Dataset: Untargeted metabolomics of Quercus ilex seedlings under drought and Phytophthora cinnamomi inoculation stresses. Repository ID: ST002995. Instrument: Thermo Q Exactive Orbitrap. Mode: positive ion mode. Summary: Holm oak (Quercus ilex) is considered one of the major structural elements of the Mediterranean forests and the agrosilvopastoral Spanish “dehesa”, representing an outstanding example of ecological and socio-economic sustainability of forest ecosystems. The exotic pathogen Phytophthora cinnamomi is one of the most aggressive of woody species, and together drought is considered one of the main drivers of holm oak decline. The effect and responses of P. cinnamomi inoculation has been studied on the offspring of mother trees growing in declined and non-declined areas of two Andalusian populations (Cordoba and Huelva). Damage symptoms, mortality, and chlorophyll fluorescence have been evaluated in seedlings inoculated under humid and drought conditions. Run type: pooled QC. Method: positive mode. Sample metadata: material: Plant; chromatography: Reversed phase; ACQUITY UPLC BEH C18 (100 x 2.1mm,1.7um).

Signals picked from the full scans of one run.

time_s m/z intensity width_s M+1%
557 336.250 1.3e6 4 -
558 803.454 4.0e6 3 50
558 140.068 2.3e6 27 -
558 473.362 2.0e6 4 -
558 221.151 1.7e6 3 -
558 455.351 8.9e5 6 -
559 338.266 6.8e6 3 -
560 318.315 2.6e6 3 21
560 316.224 1.9e6 3 -
560 351.286 7.9e6 3 22
560 293.283 1.2e6 3 -
561 391.245 6.3e6 4 21
562 289.177 1.8e6 4 -
562 249.184 1.6e6 4 -
563 313.213 3.5e6 3 -
563 301.213 1.3e6 7 -
563 511.339 1.1e6 3 -
563 296.258 1.1e6 4 -
564 289.154 3.8e6 2 -
564 267.171 1.5e6 2 -
564 292.224 9.9e5 4 -
565 280.162 3.0e6 4 -
565 317.114 1.8e6 3 -
565 338.232 9.0e5 2 -
566 228.268 4.4e6 3 12
566 316.224 1.8e6 4 -
566 291.229 1.4e6 4 -
566 265.177 9.3e5 4 -
567 305.211 7.4e6 3 -
567 278.247 1.6e6 4 -
567 455.159 1.6e6 3 -
568 351.099 7.1e6 4 23
568 397.095 1.3e6 3 -
568 372.216 1.1e6 3 -
568 125.986 9.1e6 51 -
568 318.240 7.0e6 8 17
568 90.976 4.2e6 33 -
569 281.172 4.4e6 4 16
569 316.284 2.2e6 3 -
569 296.258 1.5e6 6 -
569 259.190 1.4e6 4 -
570 613.276 3.1e6 4 36
570 337.234 1.7e6 3 -
570 310.200 1.6e6 3 -
571 363.111 8.2e6 3 18
571 338.232 4.5e6 5 19
571 310.235 4.0e6 3 14
571 369.128 3.7e6 3 16
571 395.137 3.4e6 3 18
571 324.216 2.9e6 6 17
571 121.028 2.0e6 4 -
571 288.253 1.9e6 3 -
571 75.284 1.2e6 3 -
571 347.133 1.1e6 3 -
571 379.160 9.7e5 3 -
571 379.083 9.7e5 3 -
571 479.260 9.6e5 3 -
571 381.084 9.4e5 3 -
572 374.326 1.2e6 3 -
572 273.182 1.1e6 3 21
572 315.193 4.7e6 5 18
574 91.054 2.7e6 3 -
575 383.203 3.3e6 3 19
575 295.167 1.7e6 3 -
575 91.053 1.4e6 4 -
576 280.263 3.3e6 3 20
576 132.958 3.1e6 135 -
576 497.359 1.9e6 4 -
576 333.173 1.7e6 3 -
576 293.172 1.3e6 3 -
576 339.190 1.2e6 4 -
577 293.208 3.1e6 5 18
577 285.242 1.3e6 3 -
580 657.375 1.1e6 3 -
581 647.339 3.4e6 6 37
581 296.258 2.8e6 5 19
581 431.255 2.8e6 2 -
581 235.166 1.5e6 3 -
581 398.214 9.7e5 6 -
582 324.215 1.9e6 4 -
583 365.266 2.0e6 3 -
584 280.263 7.4e6 3 19
584 336.229 1.5e6 3 -
584 411.093 4.9e6 4 28
584 310.237 3.9e6 3 -
584 290.232 2.5e6 2 -
584 311.161 1.9e6 2 -
584 231.159 1.9e6 2 -
584 495.344 1.2e6 5 36
584 107.049 9.9e5 3 -
586 269.208 6.5e6 3 -
586 224.056 2.9e6 4 -
586 361.234 1.3e6 4 -
588 199.169 2.6e6 3 -
588 111.117 1.4e6 2 -
588 304.248 1.3e6 4 -
588 503.261 1.2e6 3 -
588 295.225 1.1e6 9 17
588 284.331 5.4e6 3 18
588 313.234 3.6e6 4 18
588 453.333 1.2e6 2 -
589 324.214 3.3e6 3 -
589 315.156 3.1e6 4 23
589 317.208 1.7e6 9 19
589 311.126 1.7e6 3 -
589 172.133 1.1e6 3 -
590 497.359 5.2e6 3 30
590 319.224 3.9e6 4 19
590 279.231 2.3e6 4 -
590 357.260 2.1e6 3 -
591 297.203 6.0e6 3 -
591 401.287 1.9e6 3 -
592 287.221 2.6e6 4 -
592 310.207 2.3e6 3 -
592 269.208 2.1e6 3 -
592 445.313 1.1e6 6 -
592 425.214 6.7e6 3 22
592 395.276 2.5e6 3 -
592 318.240 1.1e6 3 -
592 403.232 1.1e6 3 -
592 489.339 1.1e6 3 -
592 351.286 1.0e6 7 -
593 647.339 3.1e6 4 33
593 499.375 2.1e6 2 35
593 511.339 9.0e5 7 33
594 286.310 1.2e6 3 -
595 393.308 3.2e6 3 -
595 371.326 2.1e6 2 -
595 335.257 2.0e6 3 -
595 242.284 1.6e6 3 -
595 405.261 1.5e6 3 -
595 467.349 1.1e6 3 -
595 355.368 9.3e5 3 -
596 449.287 1.3e6 3 -
596 335.219 1.2e6 5 -
596 279.193 9.5e5 4 -
596 322.271 3.8e6 3 19
597 107.049 7.4e6 2 -
597 345.182 4.9e6 2 -
597 195.101 3.8e6 2 -
597 251.164 3.4e6 2 -
597 537.339 1.4e6 3 -
598 125.986 9.3e6 29 -
598 116.990 8.6e5 62 -
599 499.375 1.4e6 3 -
600 397.292 6.8e6 3 24
600 518.323 6.7e6 2 -
600 591.271 5.0e6 6 42
600 540.305 3.7e6 2 -
600 104.107 3.7e6 4 -
600 298.274 2.9e6 4 18
600 280.263 2.6e6 3 -
600 336.229 1.3e6 4 -
600 249.182 1.9e6 3 -
600 725.365 1.6e6 2 -
600 350.230 1.2e6 6 -
600 282.279 8.8e5 9 -
601 281.247 7.5e6 3 -
601 299.258 3.9e6 2 -
601 476.276 1.9e6 3 -
601 319.224 1.7e6 5 23
601 337.204 1.6e6 2 -
601 343.221 1.2e6 2 -
601 263.237 9.9e5 3 -
601 392.313 8.7e5 6 -
602 307.260 2.4e6 3 -
603 228.232 3.2e6 3 -
603 274.214 3.1e6 8 15
603 250.214 2.4e6 3 -
604 194.115 3.1e6 4 -
604 252.232 1.2e6 6 -
604 532.347 6.9e6 2 -
604 553.277 3.6e6 2 -
604 497.310 3.3e6 5 -
604 335.257 2.6e6 3 -
604 599.273 2.4e6 2 -
604 261.221 1.6e6 4 -
604 307.224 1.3e6 6 -
605 363.286 7.7e6 3 -
605 262.214 2.7e6 3 -
605 493.328 1.1e6 5 -
606 104.107 8.2e6 3 -
606 518.323 7.6e6 3 -
606 540.306 4.4e6 3 30
606 278.639 4.3e6 3 -
606 394.329 2.6e6 3 -
606 483.380 1.7e6 3 -
607 476.276 2.6e6 2 -
607 333.276 1.2e6 3 -
607 313.273 8.7e5 2 -
608 293.208 8.6e5 4 -
608 465.333 8.7e5 6 -
609 312.362 4.5e6 3 21
609 481.365 1.1e6 4 30
610 345.240 7.6e6 3 21
610 532.347 5.1e6 3 -
610 701.371 4.6e6 3 -
610 485.112 3.6e6 3 -
610 553.277 2.7e6 3 -
610 305.246 2.4e6 5 22
610 473.362 2.4e6 3 -
610 455.351 1.4e6 3 -
610 355.284 1.4e6 3 -
610 335.257 1.1e6 3 -
611 463.266 8.5e6 5 26
611 371.162 2.1e6 13 -
611 235.205 1.2e6 4 -
611 331.224 1.1e6 7 -
612 323.255 5.1e6 3 21
612 283.263 2.2e6 3 17
612 423.273 1.2e6 5 29
612 479.349 1.0e6 6 37
612 467.349 1.0e6 4 -
612 116.981 9.8e5 45 -
612 149.007 9.0e5 43 -
612 116.982 8.7e5 13 -
612 312.184 4.9e6 3 -
612 739.381 2.0e6 3 49
613 381.276 4.2e6 3 -
613 172.133 4.2e6 2 -
613 270.315 3.0e6 3 -
613 194.115 2.4e6 3 -
613 447.271 9.9e5 3 -
614 362.200 2.6e6 5 19
614 261.221 2.5e6 6 -
614 368.219 2.2e6 3 -
615 316.203 6.5e6 5 20
615 430.388 3.6e6 2 -
615 395.062 1.9e6 3 -
615 262.214 1.8e6 3 -
615 520.339 1.8e6 3 -
615 240.232 1.6e6 2 -
615 104.107 1.4e6 3 -
616 297.240 3.0e6 4 17
616 369.276 1.5e6 4 -
616 845.501 1.4e6 3 -
616 513.354 9.0e5 5 -
616 477.333 3.9e6 3 32
616 288.230 1.2e6 5 -
616 365.266 1.2e6 4 -
617 385.292 9.0e6 4 21
617 341.266 6.9e6 5 19
617 497.359 5.9e6 3 32
617 380.337 1.7e6 5 -
618 429.318 9.1e6 5 27
618 473.344 5.8e6 4 26
618 517.370 3.4e6 5 28
618 353.267 2.5e6 3 -
618 468.389 2.3e6 4 -
618 512.415 2.1e6 4 -
618 424.363 1.8e6 4 -
618 556.441 1.1e6 4 -
618 116.982 9.8e5 19 -
618 367.245 8.5e5 4 -
619 172.133 8.6e6 2 -
619 194.115 6.6e6 3 -
619 561.396 2.4e6 5 29
619 368.219 2.3e6 3 -
619 278.146 2.0e6 2 -
619 109.101 1.6e6 4 -
619 292.203 6.8e6 3 18
619 237.221 3.4e6 3 -
619 344.217 3.3e6 3 -
619 285.290 1.5e6 3 -
619 554.381 1.5e6 3 -
620 104.107 4.1e6 3 -
621 313.177 4.1e6 2 -
621 333.240 3.7e6 6 22
621 277.213 2.1e6 3 -
621 329.245 1.4e6 2 -
621 179.070 1.1e6 2 -
621 469.328 1.1e6 3 -
621 499.339 9.9e5 6 -
621 431.279 8.8e5 7 53
622 325.234 7.7e6 3 -
622 353.268 5.6e6 3 24
622 370.295 2.5e6 5 -
622 437.220 2.4e6 5 -
622 326.200 1.6e6 2 -
622 663.465 8.8e5 7 -
623 253.213 5.2e6 3 -
623 425.287 3.4e6 2 -
623 367.281 3.0e6 6 18
623 409.266 1.1e6 6 35
623 376.318 7.4e6 3 22
623 374.302 6.5e6 3 20
623 336.326 2.0e6 3 -
623 352.320 1.7e6 3 -
624 315.253 3.9e6 2 20
624 275.258 3.3e6 2 -
624 335.255 3.2e6 8 20
624 465.282 1.5e6 5 24
624 353.208 8.6e5 2 -
625 385.292 9.0e6 3 24
625 677.371 8.6e6 5 -
625 497.359 7.7e6 3 33
625 429.318 7.1e6 3 23
625 473.344 4.4e6 4 -
625 517.370 3.0e6 3 -
625 331.284 2.1e6 2 -
625 605.423 1.4e6 5 -
625 467.349 1.1e6 3 -
625 313.273 8.9e5 3 -
627 357.203 5.0e6 3 -
627 309.239 2.0e6 5 -
627 267.229 1.5e6 5 -
627 335.221 9.8e5 3 -
627 425.377 5.9e6 2 -
628 370.232 9.2e6 2 18
628 245.226 4.8e6 2 -
628 348.238 3.7e6 2 -
628 325.321 3.5e6 2 -
628 432.203 2.4e6 2 -
628 339.337 2.2e6 2 -
628 438.219 2.1e6 2 -
628 580.396 1.9e6 3 37
628 75.560 1.8e6 2 -
628 184.169 1.4e6 4 -
628 109.101 1.1e6 3 -
628 156.138 1.0e6 2 -
629 311.255 7.9e6 5 17
629 829.506 2.9e6 4 -
630 394.352 3.3e6 5 24
630 482.404 3.1e6 5 32
630 277.213 2.9e6 3 -
630 438.378 2.9e6 5 -
630 544.337 2.7e6 2 -
630 526.431 2.7e6 5 25
630 575.412 2.6e6 6 34
630 350.326 1.9e6 5 -
630 377.326 1.9e6 5 -
630 570.457 1.4e6 6 25
630 151.096 1.0e6 3 -
631 496.339 6.2e6 2 26
631 531.386 5.1e6 5 30
631 497.360 2.9e6 3 -
631 326.245 2.1e6 9 -
631 619.438 1.6e6 6 -
631 421.352 9.1e5 3 -
631 377.266 6.2e6 3 -
631 349.271 5.7e6 3 -
631 501.355 4.3e6 4 27
631 369.261 8.9e5 4 -
632 399.241 7.9e6 3 21
632 353.245 7.2e6 4 16
632 439.357 5.6e6 3 33
632 315.289 5.4e6 2 -
632 405.258 4.4e6 3 -
632 265.252 3.6e6 3 -
632 352.215 2.6e6 3 -
632 346.331 2.0e6 2 -
632 360.347 1.7e6 2 -
632 616.527 1.5e6 3 -
632 306.219 1.5e6 3 -
632 325.235 1.4e6 3 -
632 335.292 1.2e6 3 -
632 247.242 1.0e6 2 -
633 441.372 8.4e6 3 31
633 423.361 2.4e6 3 -
634 541.334 5.2e6 3 -
634 515.318 4.2e6 5 -
634 505.253 1.3e6 3 -
634 467.349 1.0e6 3 -
635 339.250 2.1e6 3 -
635 441.282 1.8e6 5 26
635 499.127 1.3e6 4 39
635 104.107 6.4e6 3 -
635 301.201 3.7e6 3 -
635 363.184 3.1e6 3 -
635 544.337 2.1e6 3 -
635 301.214 1.9e6 3 -
635 365.266 1.8e6 4 -
635 279.232 1.6e6 3 -
636 497.359 2.6e6 5 33
636 70.980 2.4e6 104 -
637 328.261 8.6e6 5 20
637 351.250 2.4e6 3 -
637 322.271 2.3e6 2 -
637 306.279 2.0e6 5 -
637 368.424 1.1e6 3 -
638 439.356 9.1e6 5 31
638 479.349 5.6e6 8 36
638 541.335 4.1e6 4 -
638 191.179 2.6e6 4 -
638 501.331 1.4e6 4 23
638 469.081 1.3e6 2 -
639 340.215 8.4e6 4 -
639 294.219 4.8e6 4 19
639 207.174 2.4e6 3 -
639 149.006 1.0e6 93 -
639 217.195 9.6e5 3 -
639 467.297 8.5e5 4 -
640 441.372 8.1e6 3 33
640 423.362 6.1e6 3 31
640 543.335 5.4e6 3 33
640 376.318 3.7e6 3 -
640 132.958 3.3e6 14 -
640 457.367 2.3e6 4 33
640 549.352 1.4e6 3 -
640 497.339 1.3e6 5 41
